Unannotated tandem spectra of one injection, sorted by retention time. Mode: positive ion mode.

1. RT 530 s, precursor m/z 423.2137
mz 213.113 abund 93
mz 223.138 abund 125
mz 247.164 abund 72
mz 249.156 abund 234
mz 251.133 abund 103
mz 263.086 abund 73
mz 265.186 abund 189
mz 267.157 abund 329
mz 269.159 abund 426
mz 277.202 abund 80
mz 279.138 abund 73
mz 281.143 abund 182
mz 307.197 abund 111
mz 321.128 abund 82
mz 333.201 abund 92
mz 335.118 abund 118
mz 347.279 abund 78
mz 351.176 abund 72
mz 375.206 abund 108
mz 377.232 abund 116
mz 385.302 abund 138
mz 386.351 abund 143
mz 387.226 abund 364
mz 403.221 abund 999
mz 404.257 abund 314
mz 405.240 abund 958
mz 406.277 abund 174
mz 414.135 abund 105

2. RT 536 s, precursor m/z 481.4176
mz 171.145 abund 34
mz 238.145 abund 135
mz 239.124 abund 26
mz 247.146 abund 66
mz 249.191 abund 47
mz 265.104 abund 34
mz 267.157 abund 999
mz 268.140 abund 186
mz 285.171 abund 75
mz 291.187 abund 28
mz 325.143 abund 55
mz 326.137 abund 248
mz 327.156 abund 810
mz 328.197 abund 151
mz 339.158 abund 28
mz 347.269 abund 23
mz 368.242 abund 21
mz 375.263 abund 26
mz 385.210 abund 29
mz 403.192 abund 210
mz 404.263 abund 38
mz 407.236 abund 32
mz 421.255 abund 729
mz 422.256 abund 194
mz 439.175 abund 98
mz 461.178 abund 21
mz 463.228 abund 264
mz 464.212 abund 107

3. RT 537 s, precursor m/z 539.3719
mz 331.123 abund 22
mz 349.184 abund 49
mz 350.231 abund 26
mz 366.196 abund 51
mz 367.166 abund 174
mz 368.146 abund 24
mz 383.173 abund 29
mz 443.275 abund 21
mz 461.230 abund 71
mz 462.201 abund 26
mz 477.256 abund 78
mz 478.290 abund 40
mz 479.357 abund 28
mz 503.262 abund 50
mz 519.270 abund 38
mz 520.298 abund 23
mz 521.250 abund 999
mz 522.234 abund 354
mz 523.244 abund 45

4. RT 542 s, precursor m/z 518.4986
mz 184.045 abund 999
mz 185.035 abund 71
mz 500.305 abund 781
mz 501.292 abund 215
mz 502.264 abund 27

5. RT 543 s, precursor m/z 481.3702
mz 238.211 abund 111
mz 249.140 abund 113
mz 265.134 abund 256
mz 266.148 abund 254
mz 267.137 abund 842
mz 268.167 abund 119
mz 285.159 abund 210
mz 325.134 abund 90
mz 326.129 abund 185
mz 327.154 abund 777
mz 337.242 abund 94
mz 376.238 abund 96
mz 402.205 abund 244
mz 403.195 abund 579
mz 404.280 abund 153
mz 420.202 abund 323
mz 421.224 abund 999
mz 422.221 abund 264
mz 436.236 abund 102
mz 438.271 abund 99
mz 439.223 abund 254
mz 440.278 abund 99
mz 445.204 abund 101
mz 461.206 abund 189
mz 462.249 abund 782
mz 463.251 abund 939
mz 464.292 abund 414
mz 465.322 abund 379

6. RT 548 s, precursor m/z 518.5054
mz 184.058 abund 999
mz 185.072 abund 68
mz 434.346 abund 21
mz 459.229 abund 25
mz 473.119 abund 22
mz 475.328 abund 21
mz 481.270 abund 28
mz 482.374 abund 32
mz 494.217 abund 34
mz 499.169 abund 98
mz 499.738 abund 22
mz 500.282 abund 994
mz 500.799 abund 22
mz 501.269 abund 295
mz 502.290 abund 61

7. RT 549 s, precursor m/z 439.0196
mz 195.162 abund 169
mz 199.115 abund 100
mz 209.148 abund 186
mz 211.171 abund 109
mz 223.114 abund 109
mz 225.163 abund 187
mz 227.142 abund 119
mz 229.133 abund 127
mz 241.145 abund 136
mz 249.133 abund 164
mz 265.177 abund 290
mz 266.144 abund 135
mz 267.134 abund 733
mz 268.123 abund 143
mz 281.211 abund 96
mz 283.153 abund 224
mz 284.183 abund 329
mz 285.167 abund 999
mz 286.152 abund 115
mz 375.272 abund 134
mz 395.269 abund 328
mz 396.285 abund 95
mz 401.255 abund 135
mz 403.242 abund 287
mz 419.243 abund 518
mz 420.201 abund 161
mz 421.259 abund 942
mz 422.247 abund 224

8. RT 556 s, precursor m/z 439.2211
mz 225.136 abund 98
mz 247.138 abund 37
mz 249.092 abund 66
mz 263.138 abund 226
mz 264.166 abund 49
mz 265.146 abund 999
mz 266.146 abund 230
mz 267.121 abund 351
mz 277.186 abund 44
mz 279.152 abund 57
mz 281.228 abund 47
mz 283.123 abund 86
mz 284.171 abund 56
mz 285.213 abund 84
mz 286.114 abund 39
mz 291.155 abund 68
mz 293.103 abund 40
mz 303.050 abund 71
mz 375.242 abund 66
mz 385.239 abund 90
mz 393.230 abund 138
mz 401.296 abund 120
mz 403.189 abund 171
mz 404.217 abund 40
mz 419.193 abund 322
mz 420.211 abund 142
mz 421.246 abund 564
mz 422.245 abund 145

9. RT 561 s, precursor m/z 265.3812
mz 106.084 abund 105
mz 119.075 abund 93
mz 121.157 abund 337
mz 125.116 abund 89
mz 135.088 abund 626
mz 136.950 abund 76
mz 147.139 abund 126
mz 149.079 abund 216
mz 153.004 abund 198
mz 154.053 abund 117
mz 154.879 abund 189
mz 155.142 abund 49
mz 161.116 abund 68
mz 163.001 abund 288
mz 165.084 abund 42
mz 167.114 abund 999
mz 171.178 abund 80
mz 173.126 abund 110
mz 175.147 abund 82
mz 177.042 abund 233
mz 187.084 abund 81
mz 191.120 abund 182
mz 194.076 abund 398
mz 195.078 abund 334
mz 201.241 abund 220
mz 209.147 abund 102
mz 219.052 abund 77
mz 250.191 abund 64

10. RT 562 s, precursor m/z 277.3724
mz 107.132 abund 180
mz 119.116 abund 41
mz 121.093 abund 134
mz 133.141 abund 42
mz 135.109 abund 255
mz 137.129 abund 46
mz 145.115 abund 88
mz 147.118 abund 59
mz 149.142 abund 366
mz 159.100 abund 104
mz 160.053 abund 53
mz 161.197 abund 78
mz 163.128 abund 93
mz 171.141 abund 77
mz 173.086 abund 77
mz 175.079 abund 57
mz 185.132 abund 120
mz 189.231 abund 56
mz 203.145 abund 95
mz 207.184 abund 121
mz 208.092 abund 999
mz 209.075 abund 90
mz 213.031 abund 61
mz 221.088 abund 91
mz 231.168 abund 39
mz 235.177 abund 76
mz 241.214 abund 99
mz 259.226 abund 123

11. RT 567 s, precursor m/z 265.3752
mz 107.095 abund 182
mz 109.076 abund 170
mz 121.097 abund 369
mz 123.024 abund 125
mz 125.156 abund 212
mz 131.146 abund 121
mz 135.122 abund 346
mz 139.118 abund 110
mz 145.069 abund 144
mz 149.101 abund 473
mz 153.045 abund 282
mz 155.073 abund 81
mz 159.161 abund 216
mz 163.198 abund 164
mz 167.059 abund 999
mz 173.076 abund 229
mz 176.166 abund 89
mz 177.089 abund 454
mz 191.095 abund 284
mz 193.066 abund 154
mz 194.042 abund 959
mz 195.148 abund 321
mz 201.074 abund 109
mz 215.084 abund 77
mz 229.150 abund 89
mz 233.195 abund 83
mz 234.810 abund 81
mz 247.119 abund 219

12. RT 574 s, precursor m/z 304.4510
mz 105.104 abund 47
mz 153.053 abund 39
mz 157.105 abund 30
mz 163.161 abund 27
mz 165.030 abund 53
mz 184.988 abund 28
mz 188.993 abund 91
mz 204.980 abund 30
mz 207.053 abund 40
mz 212.257 abund 999
mz 213.231 abund 138
mz 219.161 abund 45
mz 226.084 abund 35
mz 245.208 abund 32
mz 249.084 abund 25
mz 257.180 abund 123
mz 260.129 abund 104
mz 267.054 abund 25
mz 273.022 abund 43
mz 281.056 abund 50
mz 284.263 abund 265
mz 285.252 abund 82
mz 286.335 abund 25
mz 287.134 abund 111
mz 289.134 abund 54
mz 292.709 abund 46
mz 295.336 abund 40

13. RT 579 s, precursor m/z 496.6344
mz 236.111 abund 102
mz 478.351 abund 999
mz 479.316 abund 305
mz 480.340 abund 40

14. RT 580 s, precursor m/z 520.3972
mz 184.070 abund 999
mz 185.038 abund 74
mz 356.294 abund 21
mz 432.252 abund 77
mz 437.429 abund 24
mz 441.365 abund 23
mz 459.070 abund 23
mz 477.147 abund 28
mz 480.089 abund 26
mz 501.191 abund 40
mz 502.292 abund 853
mz 503.328 abund 238
mz 504.286 abund 35

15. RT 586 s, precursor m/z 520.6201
mz 184.055 abund 215
mz 502.297 abund 999
mz 503.320 abund 285
mz 504.345 abund 40

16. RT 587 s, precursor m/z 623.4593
mz 263.062 abund 48
mz 299.169 abund 70
mz 349.129 abund 460
mz 366.117 abund 37
mz 369.149 abund 142
mz 419.156 abund 304
mz 423.171 abund 130
mz 456.356 abund 39
mz 468.078 abund 43
mz 469.167 abund 312
mz 477.249 abund 40
mz 495.199 abund 71
mz 506.211 abund 43
mz 507.211 abund 33
mz 523.149 abund 61
mz 533.628 abund 36
mz 534.209 abund 38
mz 551.167 abund 77
mz 552.113 abund 59
mz 555.668 abund 33
mz 569.170 abund 78
mz 576.030 abund 46
mz 592.348 abund 40
mz 604.207 abund 82
mz 604.791 abund 79
mz 605.270 abund 141
mz 606.462 abund 68
mz 621.335 abund 999

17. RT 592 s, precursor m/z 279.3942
mz 107.101 abund 290
mz 109.073 abund 99
mz 121.079 abund 176
mz 135.091 abund 241
mz 144.085 abund 49
mz 145.161 abund 138
mz 149.118 abund 65
mz 153.053 abund 64
mz 154.960 abund 65
mz 163.173 abund 140
mz 165.115 abund 65
mz 167.053 abund 195
mz 169.019 abund 60
mz 173.213 abund 204
mz 175.083 abund 57
mz 177.000 abund 438
mz 178.022 abund 73
mz 178.991 abund 73
mz 181.056 abund 118
mz 187.147 abund 66
mz 190.991 abund 239
mz 201.095 abund 182
mz 207.067 abund 243
mz 207.244 abund 84
mz 208.086 abund 999
mz 209.087 abund 131
mz 215.210 abund 97
mz 229.053 abund 78

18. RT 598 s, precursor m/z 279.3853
mz 107.120 abund 76
mz 115.097 abund 66
mz 119.120 abund 45
mz 121.119 abund 184
mz 123.140 abund 50
mz 131.097 abund 98
mz 135.118 abund 132
mz 137.031 abund 82
mz 139.093 abund 55
mz 145.081 abund 81
mz 147.132 abund 69
mz 149.073 abund 181
mz 151.098 abund 51
mz 159.107 abund 80
mz 163.077 abund 77
mz 167.029 abund 78
mz 169.112 abund 75
mz 173.137 abund 75
mz 177.074 abund 149
mz 181.092 abund 154
mz 191.061 abund 125
mz 201.138 abund 52
mz 205.123 abund 50
mz 207.086 abund 607
mz 208.083 abund 999
mz 209.157 abund 170
mz 247.147 abund 38
mz 264.217 abund 38

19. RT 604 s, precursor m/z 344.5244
mz 120.118 abund 999
mz 121.022 abund 59
mz 186.107 abund 133
mz 240.170 abund 351
mz 244.886 abund 64
mz 255.009 abund 67
mz 273.069 abund 68
mz 283.299 abund 79
mz 284.175 abund 67
mz 291.867 abund 66
mz 298.171 abund 107
mz 299.278 abund 81
mz 300.271 abund 703
mz 301.353 abund 149
mz 307.098 abund 115
mz 313.185 abund 116
mz 315.257 abund 59
mz 321.115 abund 54
mz 324.166 abund 67
mz 325.084 abund 124
mz 326.063 abund 56
mz 327.237 abund 172
mz 342.380 abund 57

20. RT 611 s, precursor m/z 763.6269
mz 369.112 abund 42
mz 423.199 abund 84
mz 441.182 abund 185
mz 465.131 abund 72
mz 478.218 abund 45
mz 491.165 abund 83
mz 495.266 abund 93
mz 519.166 abund 77
mz 535.244 abund 42
mz 545.151 abund 115
mz 546.154 abund 40
mz 563.165 abund 93
mz 617.137 abund 52
mz 619.283 abund 35
mz 651.366 abund 36
mz 665.209 abund 117
mz 681.147 abund 40
mz 691.262 abund 420
mz 692.280 abund 119
mz 693.137 abund 50
mz 710.313 abund 58
mz 717.014 abund 36
mz 719.283 abund 999
mz 720.289 abund 401
mz 721.220 abund 61
mz 739.305 abund 57
mz 743.513 abund 40
mz 746.316 abund 45

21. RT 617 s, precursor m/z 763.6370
mz 369.117 abund 120
mz 392.235 abund 110
mz 423.322 abund 141
mz 441.189 abund 139
mz 483.205 abund 176
mz 497.146 abund 113
mz 535.411 abund 88
mz 545.201 abund 94
mz 665.266 abund 92
mz 666.718 abund 88
mz 691.258 abund 376
mz 692.318 abund 124
mz 717.303 abund 146
mz 719.270 abund 999
mz 720.251 abund 379
mz 720.449 abund 162
mz 721.419 abund 195
mz 726.418 abund 99
mz 728.467 abund 117
mz 730.195 abund 109
mz 743.266 abund 230
mz 743.620 abund 164
mz 744.268 abund 245
mz 744.704 abund 124
mz 745.452 abund 257
mz 746.155 abund 137
mz 746.411 abund 282
mz 747.337 abund 153

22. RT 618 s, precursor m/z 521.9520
mz 184.046 abund 561
mz 295.122 abund 23
mz 315.176 abund 53
mz 316.203 abund 24
mz 335.206 abund 25
mz 365.057 abund 25
mz 417.293 abund 269
mz 418.300 abund 67
mz 422.295 abund 24
mz 433.259 abund 999
mz 434.270 abund 300
mz 435.324 abund 51
mz 461.268 abund 181
mz 462.336 abund 35
mz 463.205 abund 37
mz 480.143 abund 41
mz 500.898 abund 24
mz 502.189 abund 46
mz 503.272 abund 69
mz 504.321 abund 428
mz 505.290 abund 185

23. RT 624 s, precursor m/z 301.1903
mz 157.178 abund 138
mz 158.146 abund 251
mz 170.902 abund 273
mz 189.115 abund 146
mz 200.959 abund 142
mz 209.147 abund 430
mz 209.774 abund 166
mz 218.946 abund 212
mz 228.240 abund 142
mz 228.866 abund 252
mz 237.022 abund 165
mz 238.750 abund 367
mz 243.178 abund 133
mz 245.019 abund 999
mz 246.307 abund 159
mz 253.029 abund 279
mz 255.147 abund 424
mz 272.928 abund 128
mz 273.331 abund 404
mz 279.022 abund 180
mz 281.154 abund 448
mz 282.233 abund 739
mz 283.141 abund 774
mz 283.959 abund 263
mz 290.709 abund 298

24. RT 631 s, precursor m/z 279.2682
mz 121.141 abund 177
mz 135.108 abund 223
mz 145.035 abund 199
mz 149.048 abund 999
mz 153.999 abund 89
mz 159.090 abund 96
mz 161.109 abund 136
mz 163.142 abund 187
mz 165.155 abund 100
mz 167.071 abund 96
mz 169.111 abund 100
mz 172.998 abund 119
mz 175.042 abund 96
mz 177.071 abund 226
mz 179.187 abund 159
mz 181.077 abund 114
mz 191.088 abund 104
mz 204.259 abund 91
mz 204.810 abund 424
mz 205.019 abund 418
mz 207.125 abund 148
mz 208.097 abund 673
mz 209.116 abund 190
mz 221.046 abund 120
mz 223.062 abund 97
mz 243.144 abund 176
mz 259.156 abund 103
mz 261.210 abund 382

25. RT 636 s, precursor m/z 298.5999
mz 215.114 abund 177
mz 260.990 abund 113
mz 269.272 abund 366
mz 270.211 abund 406
mz 279.035 abund 228
mz 279.215 abund 332
mz 280.866 abund 999

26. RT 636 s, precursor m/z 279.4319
mz 107.146 abund 106
mz 121.066 abund 88
mz 131.056 abund 90
mz 135.160 abund 47
mz 139.111 abund 69
mz 145.119 abund 148
mz 149.156 abund 102
mz 151.132 abund 44
mz 153.106 abund 30
mz 155.100 abund 34
mz 159.129 abund 74
mz 163.162 abund 94
mz 167.077 abund 62
mz 169.083 abund 53
mz 170.052 abund 30
mz 173.084 abund 47
mz 175.157 abund 36
mz 177.057 abund 179
mz 181.109 abund 297
mz 182.014 abund 33
mz 187.155 abund 102
mz 195.016 abund 32
mz 201.143 abund 46
mz 207.059 abund 125
mz 208.063 abund 999
mz 209.026 abund 440
mz 233.194 abund 33
mz 264.199 abund 44

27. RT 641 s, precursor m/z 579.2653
mz 301.134 abund 999
mz 302.130 abund 391
mz 331.129 abund 103
mz 332.161 abund 84
mz 333.105 abund 137
mz 349.106 abund 70
mz 405.241 abund 351
mz 406.164 abund 242
mz 406.302 abund 87
mz 436.181 abund 76
mz 449.268 abund 85
mz 453.303 abund 70
mz 457.099 abund 105
mz 465.117 abund 83
mz 491.299 abund 117
mz 498.335 abund 85
mz 499.209 abund 91
mz 500.936 abund 77
mz 513.057 abund 98
mz 519.281 abund 82
mz 537.147 abund 117
mz 545.180 abund 89
mz 550.282 abund 70
mz 559.214 abund 74
mz 560.202 abund 151
mz 561.188 abund 382
mz 563.258 abund 177
mz 566.083 abund 93

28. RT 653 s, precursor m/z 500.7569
mz 236.151 abund 121
mz 291.239 abund 26
mz 359.215 abund 98
mz 419.272 abund 244
mz 420.192 abund 64
mz 421.203 abund 118
mz 422.269 abund 24
mz 481.303 abund 22
mz 482.359 abund 999
mz 483.382 abund 328
mz 484.439 abund 76
mz 485.307 abund 360

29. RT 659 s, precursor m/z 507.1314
mz 155.057 abund 51
mz 171.076 abund 41
mz 183.045 abund 28
mz 192.914 abund 48
mz 199.118 abund 37
mz 228.946 abund 34
mz 243.112 abund 125
mz 259.033 abund 38
mz 299.112 abund 320
mz 349.093 abund 498
mz 350.135 abund 98
mz 351.056 abund 27
mz 381.165 abund 559
mz 382.164 abund 98
mz 383.219 abund 27
mz 385.261 abund 42
mz 406.179 abund 36
mz 408.326 abund 28
mz 413.797 abund 27
mz 417.233 abund 25
mz 421.235 abund 253
mz 422.251 abund 87
mz 425.317 abund 31
mz 429.301 abund 999
mz 487.293 abund 66
mz 489.280 abund 59
mz 490.317 abund 48
mz 491.137 abund 98

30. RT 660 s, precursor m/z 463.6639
mz 155.072 abund 38
mz 171.050 abund 42
mz 199.054 abund 102
mz 214.903 abund 41
mz 243.128 abund 44
mz 255.138 abund 152
mz 256.057 abund 56
mz 307.081 abund 39
mz 333.170 abund 39
mz 337.112 abund 999
mz 338.115 abund 168
mz 339.227 abund 71
mz 377.212 abund 233
mz 378.146 abund 60
mz 385.319 abund 342
mz 411.298 abund 74
mz 416.231 abund 98
mz 426.269 abund 59
mz 427.250 abund 62
mz 435.273 abund 39
mz 443.268 abund 50
mz 444.285 abund 159
mz 445.212 abund 109
mz 447.273 abund 108
mz 453.080 abund 40
mz 454.736 abund 36
mz 455.302 abund 39
mz 461.020 abund 37

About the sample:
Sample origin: Fungi
Instrument: amaZon X
Preparation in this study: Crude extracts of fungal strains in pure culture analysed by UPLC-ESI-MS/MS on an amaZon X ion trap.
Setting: root endosphere isolate
Material: crude extract of pure fungal culture
Method: UPLC-ESI-MS/MS, amaZon X
Study: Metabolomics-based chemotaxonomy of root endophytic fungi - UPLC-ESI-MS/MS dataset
